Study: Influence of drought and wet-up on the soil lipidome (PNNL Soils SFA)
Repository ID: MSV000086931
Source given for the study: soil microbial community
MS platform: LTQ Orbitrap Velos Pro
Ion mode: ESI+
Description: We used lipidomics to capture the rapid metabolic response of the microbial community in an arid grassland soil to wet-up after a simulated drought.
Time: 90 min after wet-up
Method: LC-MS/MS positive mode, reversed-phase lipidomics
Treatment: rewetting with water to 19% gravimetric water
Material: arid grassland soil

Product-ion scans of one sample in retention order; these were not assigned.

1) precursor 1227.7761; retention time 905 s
Major:
826.6356	952.7245	1099.0614	1099.7731	1209.9458
Minor:
536.3124	692.4944	713.4826	839.6580	952.0624

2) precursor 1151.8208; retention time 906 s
Major:
133.0936	234.9121	664.2050	677.5411	827.1158	855.5289	858.9142	900.6866	988.6208	1148.7325

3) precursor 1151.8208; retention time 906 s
Major:
1133.7803	1151.8107
Minor:
662.4019	859.5352	935.0161	1093.7263	1107.8531	1115.8591	1120.0305	1134.7789

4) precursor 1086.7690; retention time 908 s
Major:
644.4576	661.4790	662.4987	663.4888	1068.7869
Minor:
627.4537	643.1538	645.3742	921.5521	1018.6135

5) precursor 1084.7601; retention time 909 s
Major:
643.5134	661.4336
Minor:
625.5457	675.4714	919.7809	1016.7953	1066.8716

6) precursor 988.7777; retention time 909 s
Major:
988.7767
Minor:
111.0437	143.0701

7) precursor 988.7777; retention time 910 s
Major:
970.8187

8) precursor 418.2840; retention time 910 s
Major:
153.0349	362.1670	376.3413	390.3036	399.4167	400.2917	401.3309	402.2432
Minor:
193.0813	389.4526

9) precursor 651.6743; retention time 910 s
Major:
326.3411	436.4142	510.4871	591.5447	609.5552
Minor:
376.3928	435.4296	439.4243	481.4370	595.3701

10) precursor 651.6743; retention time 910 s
Major:
326.2881	633.5317
Minor:
510.5258	583.4702	591.6395	595.4839	609.5460	615.5552	634.5122

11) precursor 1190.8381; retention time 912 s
Major:
1172.7678	1190.8341
Minor:
662.7014	680.6780	854.7519	1068.8376	1103.7559	1132.6418	1154.9080	1158.8192

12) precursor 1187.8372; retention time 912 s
Major:
1169.8204
Minor:
909.4694	1067.7952	1119.8163	1131.7593	1144.1888	1152.0378	1155.9147	1159.8055	1170.7256

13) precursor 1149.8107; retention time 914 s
Major:
1105.9777	1117.7896	1131.8933	1132.7214
Minor:
549.3581	752.5437	789.4519	1080.7799	1081.6920	1103.8988

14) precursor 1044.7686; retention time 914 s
Major:
654.6133
Minor:
622.6028	655.3817	750.6541	768.6449	786.6238	912.7665	1008.7768	1012.7691	1026.7842

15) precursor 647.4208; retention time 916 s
Major:
591.3794
Minor:
479.2187	506.5647	535.3423	605.6118	628.8334	629.5756

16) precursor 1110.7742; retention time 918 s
Major:
643.4787	661.3958	1052.7859	1092.9045
Minor:
627.5239	628.4830	629.3686	662.0099	1042.7098	1051.8561

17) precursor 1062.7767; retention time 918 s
Major:
201.1234	296.1960	314.2076	408.3824	436.3770	478.3010	505.3990	590.4880	591.3835	609.3961

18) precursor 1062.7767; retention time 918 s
Major:
609.4653	627.4328	1044.8037
Minor:
558.5176	591.3702	645.6419	913.7076	931.7808	1045.6987

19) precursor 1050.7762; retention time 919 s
Major:
609.3712	627.3950	1050.7803
Minor:
919.7671	1032.7727	1033.6771

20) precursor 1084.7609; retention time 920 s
Major:
643.4647	657.3466	661.3869	675.4327	1066.7120
Minor:
606.4014	625.4689	901.7395	919.8699	1048.8019

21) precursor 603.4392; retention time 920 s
Major:
535.3644	585.4809
Minor:
353.3281	409.2753	411.2498	467.3287	479.3145	517.4326	533.4670	584.6113

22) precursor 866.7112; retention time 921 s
Major:
848.7418
Minor:
493.4708	694.6112	778.4998	808.1033	812.2373	820.6436	830.4822	834.8235	849.7792

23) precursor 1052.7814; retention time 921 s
Major:
627.3973	628.4556	629.5132	1034.7699
Minor:
609.4056	610.4592	611.4348	726.5417	1016.7972	1035.7273

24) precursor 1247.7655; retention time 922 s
Major:
839.5458	846.5021	952.5464	1099.6692	1229.8759
Minor:
556.3640	692.6634	714.4496	733.3479	1211.9441

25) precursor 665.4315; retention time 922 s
Major:
609.3521	647.4213
Minor:
401.3226	553.2838	591.4036	648.3108

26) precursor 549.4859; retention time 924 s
Major:
299.1731	481.2724	531.4349	549.4865
Minor:
237.1080	251.1404	341.1442	413.1941	425.2829	493.3553

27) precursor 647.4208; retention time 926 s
Major:
479.2933	535.3530	591.4302	629.5569
Minor:
423.1684	480.2745	536.3492	605.6660	611.6158	628.6043

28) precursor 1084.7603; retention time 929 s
Major:
643.4217	661.3919
Minor:
592.3855	625.3590	647.3770	662.0173	675.4076	919.6666	1066.8153

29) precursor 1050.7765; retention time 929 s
Major:
609.3441	627.4183	1032.8031
Minor:
626.3217	641.4803	919.8406	937.6722	1014.8400	1018.6572	1033.7196

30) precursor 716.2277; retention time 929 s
Major:
237.0787	266.9986	281.0502	282.2784	341.0170	355.0692	359.0273
Minor:
184.0730	285.0088	300.2889

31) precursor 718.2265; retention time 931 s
Major:
164.0926	237.0785	341.0168	342.0168	343.0146	355.0692	356.0694	357.0665	431.0854
Minor:
281.0495

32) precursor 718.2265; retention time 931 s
Major:
429.1354	430.1287	431.0850	447.1131	668.4883	669.1798	681.6624	683.1105	699.6141	700.6273

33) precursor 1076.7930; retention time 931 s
Major:
609.4476	627.4697	1058.8193
Minor:
591.4125	626.8372	628.1943	655.6644	938.6479	945.7958	1059.8011

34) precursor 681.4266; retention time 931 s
Major:
481.2126	513.2390	535.2961	537.2753	569.3015	591.3592
Minor:
381.3833	593.3380	639.5663	647.4210

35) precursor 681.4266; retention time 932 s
Major:
625.3700
Minor:
569.3475	591.4221	626.0175	639.6450	645.6826	647.4654	662.6813	663.6114

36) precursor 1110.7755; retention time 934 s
Major:
643.3882	661.3963	1092.7644
Minor:
592.4346	625.4446	657.4981	662.1830	675.4180	945.7861	1052.7780

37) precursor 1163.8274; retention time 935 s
Major:
1145.9302
Minor:
735.6951	1015.9072	1069.8151	1087.8636	1095.7545	1127.9821	1131.7257	1132.5854	1146.8384

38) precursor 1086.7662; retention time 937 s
Major:
644.5153	645.4028	661.4444	662.4788	663.4838	1068.8030
Minor:
643.4636	648.4946	921.8387	1018.8165

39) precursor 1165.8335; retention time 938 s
Major:
1147.8569
Minor:
887.5247	939.6646	945.5853	1028.0897	1104.2438	1129.9370	1133.9736	1147.2094	1148.9100

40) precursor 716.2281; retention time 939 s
Major:
184.0729	237.0787	341.0171	355.0691
Minor:
223.0640	266.9977	281.0500	285.0088	359.0280	429.0883

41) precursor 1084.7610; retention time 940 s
Major:
643.4340	661.4176	1066.7843
Minor:
592.4614	625.4397	647.4352	679.4910	901.8109	919.7455	1040.6495

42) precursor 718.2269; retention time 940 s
Major:
164.0928	184.0729	237.0790	343.0133	355.0688	356.0707	357.0671
Minor:
281.0501	341.0178	431.0903

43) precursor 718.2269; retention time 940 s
Major:
429.0828	430.1052	431.0917	447.1450	669.0453	681.5900	682.6863	683.3558	699.5768	700.5826

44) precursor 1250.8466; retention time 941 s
Major:
837.6387	1232.9326	1233.9166
Minor:
827.4717	1090.1029	1164.2068	1164.9877	1193.0487	1207.0416	1218.8230

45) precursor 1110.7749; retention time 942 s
Major:
643.4131	661.4371	1092.8209
Minor:
592.4008	625.4432	675.4907	679.3841	927.7692	945.7479	1052.6971

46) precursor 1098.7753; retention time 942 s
Major:
661.5170	689.4126	1080.8385
Minor:
620.4256	643.4343	671.5239	675.4639	1054.9574	1062.8361	1081.7241

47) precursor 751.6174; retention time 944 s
Major:
647.6286	665.6279	709.6752	733.5650
Minor:
605.6693	629.6425	633.6080	691.7097

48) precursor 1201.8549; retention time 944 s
Major:
1183.8043
Minor:
935.4985	998.9017	1056.8226	1084.8331	1117.9709	1143.8461	1165.9857	1169.8104	1185.0332

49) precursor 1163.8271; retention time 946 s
Major:
1163.8314
Minor:
580.2800	749.8875	767.5779	1029.8450	1102.0610	1105.9630	1127.8861	1131.8715	1145.8245

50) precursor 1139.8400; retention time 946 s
Major:
1121.8124	1139.8359
Minor:
643.2927	644.4421	661.4110	662.5113	853.7408	994.8073	1103.9169	1107.8574

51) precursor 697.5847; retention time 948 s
Major:
648.5481	679.6255
Minor:
250.0868	498.4919	566.4976	592.4812	630.6046	661.5955	678.7380	680.5422

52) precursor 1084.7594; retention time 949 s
Major:
1084.7489
Minor:
296.1982	333.7018	396.3814	445.2125	578.4857	606.4944	643.3788	661.4061	733.4136

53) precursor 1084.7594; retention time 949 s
Major:
643.3967	661.4059	1066.8162
Minor:
592.3939	615.3716	625.4030	633.4146	901.7163	919.7502	1084.7655

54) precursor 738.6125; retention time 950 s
Major:
720.5851	738.6047
Minor:
679.5383	680.5345	702.5778	703.5587	706.6273	719.6169	721.6149

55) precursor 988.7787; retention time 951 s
Major:
988.7774
Minor:
111.0437	143.0701

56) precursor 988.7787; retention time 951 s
Major:
970.9130

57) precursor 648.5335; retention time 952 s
Major:
507.4499	630.5289
Minor:
250.1194	421.4386	524.3579	538.4062	552.5004	592.4260	606.5837	631.4874

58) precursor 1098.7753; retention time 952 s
Major:
643.4037	657.4409	661.4670	675.4277	689.4617	1080.8082
Minor:
752.8555	766.7317	898.8428	1066.7335

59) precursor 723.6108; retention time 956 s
Major:
705.6395
Minor:
337.3509	351.2462	369.2554	665.6401	687.6283	704.8206	706.5689

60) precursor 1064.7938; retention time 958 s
Major:
609.5189	627.4056	1046.7698
Minor:
640.8011	641.5447	642.3832	933.7554	1019.9294	1028.9695	1047.8779
